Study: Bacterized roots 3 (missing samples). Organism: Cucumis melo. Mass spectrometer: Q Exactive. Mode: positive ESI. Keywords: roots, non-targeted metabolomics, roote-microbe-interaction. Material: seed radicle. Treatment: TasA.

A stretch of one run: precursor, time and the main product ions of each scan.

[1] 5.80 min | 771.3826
228.9998 6
230.0000 4
230.9970 5
255.0977 4
297.1442 17
323.1419 3
325.1391 28
343.1501 25
659.3887 100

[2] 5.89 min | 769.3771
197.0095 7
198.9893 5
213.0053 11
214.9843 20
229.0000 44
230.9796 3
232.9957 7
247.0100 15
248.9881 3
253.0996 6
295.1464 24
323.1414 28
341.1513 31
657.3893 100

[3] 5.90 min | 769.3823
197.0110 6
198.9896 4
213.0051 13
214.9845 20
229.0000 45
230.9799 4
232.9949 13
247.0106 15
248.9901 6
253.0995 6
295.1463 24
323.1413 27
341.1517 32
381.1826 4
397.1793 4
657.3892 100

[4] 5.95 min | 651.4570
95.0849 3
179.0832 2
200.2000 2
262.1997 2
270.1593 2
315.1917 12
317.2062 14
371.2177 3
373.2316 5
576.4666 2
651.4557 100

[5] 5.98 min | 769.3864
197.0098 8
198.9898 5
213.0060 17
214.9845 21
229.0000 59
230.9802 5
231.0156 3
232.9955 13
247.0103 17
248.9904 6
253.1002 6
281.1046 3
295.1463 28
323.1410 31
341.1510 36
349.1972 5
657.3896 100

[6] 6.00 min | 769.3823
197.0101 8
198.9896 6
213.0049 14
214.9846 22
227.0833 3
229.0000 51
230.9791 4
232.9949 13
247.0108 21
248.9891 4
253.1004 6
295.1467 27
323.1404 31
341.1514 37
349.1960 6
381.1830 4
397.1791 3
657.3895 100

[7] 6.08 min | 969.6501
85.1013 4
104.8778 5
333.2018 9
365.1924 11
413.4178 6
627.4575 5
659.4412 8
713.4170 7
718.1545 6
886.0644 5
901.9883 6
923.6191 11
969.6421 100

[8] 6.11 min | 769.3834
197.0108 9
198.9906 7
213.0053 15
214.9844 22
229.0000 58
230.9791 4
232.9954 13
247.0105 17
248.9898 5
252.0164 3
253.0994 7
295.1463 23
323.1407 30
341.1512 29
397.1789 4
435.2750 3
657.3896 100

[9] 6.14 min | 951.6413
75.0456 5
91.0570 16
147.1187 6
333.2032 10
518.2991 5
695.4069 18
760.8781 6
903.3127 6
905.5945 7
951.6437 100

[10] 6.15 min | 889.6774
75.0259 19
77.0413 23
79.0207 12
83.0851 9
91.0568 86
93.0360 51
95.0152 15
105.0723 30
114.0726 9
116.0517 8
117.0720 9
119.0875 9
128.0887 7
129.1085 6
131.0875 7
133.1032 29
147.1190 100
161.1344 12
165.1295 8
170.1349 20
217.1965 24
231.2126 10
254.9614 6
258.9555 6
315.3058 14
385.3850 13
803.5627 6
873.6368 9

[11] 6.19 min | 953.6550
93.0690 6
119.0854 4
193.7821 4
193.8334 4
333.2005 5
349.1969 14
627.4592 5
643.4436 12
697.4238 7
953.6419 100

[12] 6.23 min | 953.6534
81.0696 5
93.0693 4
95.0849 6
136.0959 4
137.1299 4
209.7632 3
254.9969 3
333.2008 7
349.1965 13
365.1909 4
406.9799 4
566.3187 5
627.4600 6
643.4484 7
697.4200 12
799.3353 4
907.6198 6
935.6346 5
953.6481 100

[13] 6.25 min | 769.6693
197.0100 17
198.9895 11
213.0049 35
214.9842 45
216.9993 3
229.0000 100
230.9786 10
231.0151 6
232.9942 29
247.0102 35
248.9896 8
252.0154 4
253.0997 4
281.1033 7
295.1455 22
316.7046 3
323.1410 26
341.1516 29
435.2746 7
436.4664 3
541.5831 3
657.2849 5
657.3888 82
769.6682 90

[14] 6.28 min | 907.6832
171.0130 25
197.0103 18
198.9891 11
213.0055 28
214.9838 40
229.0000 100
230.9789 10
232.9953 16
240.9820 11
247.0109 22
248.9906 11
254.9613 17
254.9982 12
256.9776 8
267.0887 15
270.9918 7
281.1034 16
283.0845 8
297.0983 7
299.0754 6
307.2100 19
325.0755 7
339.0883 8
433.2940 65
475.3987 10
601.4812 81
677.4787 7
747.5512 7

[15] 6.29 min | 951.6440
77.0417 10
91.0570 20
95.0847 6
103.9366 6
107.0124 5
147.1185 10
167.8966 6
170.0641 6
170.8511 5
315.1917 7
331.1858 9
347.1790 9
357.9987 7
423.0739 7
616.3639 8
695.4066 20
715.3671 7
905.6022 20
933.6265 8
951.6478 100

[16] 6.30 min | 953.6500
93.0694 7
125.0944 6
132.0846 6
239.7263 7
240.8235 6
254.9976 11
268.9773 8
270.9960 6
333.2029 9
349.1966 12
365.1881 7
579.4845 6
609.8167 6
627.4537 7
643.4497 8
697.4241 9
824.8358 7
907.6199 38
935.6528 9
953.6409 100

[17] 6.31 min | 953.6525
75.0057 5
91.8635 8
95.0850 7
101.9282 6
150.0564 6
254.9596 7
254.9957 8
268.9788 8
333.2007 15
339.0921 9
349.1969 17
355.3038 6
367.2004 6
554.7278 7
627.4573 13
697.4180 11
907.6176 40
935.6457 9
953.6423 100

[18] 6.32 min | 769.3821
197.0103 11
198.9889 10
213.0050 25
214.9843 35
229.0000 82
230.9786 7
231.0153 4
232.9943 20
247.0110 28
248.9900 7
252.0156 6
253.1000 5
267.0887 3
295.1464 25
323.1402 25
341.1512 33
435.2721 4
657.3891 100

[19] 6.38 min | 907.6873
93.0361 8
147.1192 7
171.0129 21
197.0098 13
198.9895 11
213.0044 32
214.9845 42
229.0000 87
230.9793 12
232.9956 12
240.9807 11
247.0094 28
248.9888 9
254.9610 16
254.9982 11
267.0890 12
281.1029 18
283.0825 12
297.0986 7
299.0758 6
307.2105 14
325.0763 8
327.0894 7
409.1685 8
433.2952 65
475.3960 13
493.4146 6
601.4836 100

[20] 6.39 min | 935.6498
91.0538 8
181.8442 5
239.9371 6
315.1882 8
333.2009 10
342.7944 7
347.1810 9
430.4043 6
679.4152 12
889.6071 8
935.6503 100

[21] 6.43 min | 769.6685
197.0101 16
198.9893 9
213.0051 33
214.9844 43
229.0000 100
230.9794 10
232.9950 21
247.0104 32
248.9902 8
253.1006 4
267.0881 4
281.1047 3
295.1467 16
323.1415 21
341.1518 19
435.2723 4
449.2906 4
657.3898 64
658.3889 3
769.6688 78

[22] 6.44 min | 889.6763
75.0258 24
77.0414 26
79.0207 12
83.0851 13
85.1007 5
91.0568 84
93.0361 59
95.0153 17
97.1008 5
105.0724 35
114.0726 11
116.0515 8
117.0721 9
119.0876 10
129.1084 5
131.0882 6
133.1032 28
147.1189 100
161.1346 7
165.1299 7
170.1348 16
217.1971 23
231.2127 11
240.9460 5
242.7553 5
254.9610 6
315.3062 11
385.3836 8

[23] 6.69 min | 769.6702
197.0104 18
198.9898 10
210.9896 4
213.0050 28
214.9843 50
217.0019 3
229.0000 100
230.9794 11
231.0159 4
232.9949 22
236.0200 3
247.0104 34
248.9892 10
252.0167 5
267.0884 3
281.1039 5
283.0849 3
295.1460 9
323.1411 12
341.1513 13
435.2772 3
657.3903 34
769.6678 74

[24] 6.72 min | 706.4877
327.0759 12
383.1378 27
439.2002 54
495.2625 100
551.3242 60
607.3866 61
663.4495 35

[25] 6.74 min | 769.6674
197.0109 18
198.9888 11
213.0049 30
214.9845 39
229.0000 100
230.9796 9
231.0145 3
232.9952 24
247.0104 32
248.9903 7
252.0157 3
267.0888 3
281.1020 4
283.0822 4
295.1472 9
323.1417 9
341.1515 8
449.2906 6
657.3884 35
769.6698 93

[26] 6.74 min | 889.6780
75.0257 28
77.0414 23
79.0206 11
83.0852 11
91.0568 86
93.0361 58
95.0153 10
105.0723 39
114.0727 8
117.0724 10
119.0881 11
129.1086 9
131.0877 6
133.1034 36
147.1190 100
161.1347 6
165.1291 7
170.1350 16
203.1824 6
217.1969 16
231.2128 10
254.9626 7
315.3045 15
385.3827 8
399.3976 6
736.5284 9
803.5612 6
873.6398 8

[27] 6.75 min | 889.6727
75.0257 20
77.0414 28
79.0207 13
83.0852 11
87.0621 7
91.0568 89
93.0361 58
95.0155 8
105.0722 37
114.0727 13
116.0521 8
117.0721 10
131.0882 6
133.1035 20
147.1190 100
161.1346 9
165.1295 10
170.1346 20
217.1978 18
231.2128 11
254.9601 6
258.9552 8
315.3058 17
385.3840 5
635.3768 6
736.5243 7
803.5703 7
873.6403 7

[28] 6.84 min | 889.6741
75.0257 23
77.0414 27
79.0209 12
83.0851 20
91.0567 99
93.0361 62
95.0155 15
105.0723 35
114.0729 10
116.0520 10
117.0725 9
119.0883 10
129.1087 8
131.0882 7
133.1034 25
147.1190 100
151.1139 6
161.1348 7
165.1298 7
170.1351 18
217.1969 28
231.2127 8
254.9626 7
258.9576 8
315.3065 14
385.3844 12
736.5291 10
873.6404 8

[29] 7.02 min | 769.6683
197.0101 18
198.9898 10
210.9901 3
213.0050 32
214.9843 45
217.0001 3
229.0001 97
230.9801 8
231.0154 5
232.9949 25
247.0103 35
248.9899 14
252.0165 6
295.1456 10
323.1401 10
341.1512 10
435.2730 5
657.3889 32
769.6685 100

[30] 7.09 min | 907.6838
91.0570 11
105.0724 8
147.1187 9
165.0278 7
171.0129 22
197.0105 23
213.0047 36
214.9838 36
228.9999 100
230.9790 12
232.9955 23
239.1122 11
240.9827 8
247.0096 25
248.9906 15
254.9606 13
254.9970 11
267.0883 9
281.1047 17
283.0833 8
307.2105 13
325.0763 11
433.2966 58
475.3983 10
601.4816 88
767.0341 7
795.5782 7
907.6891 41
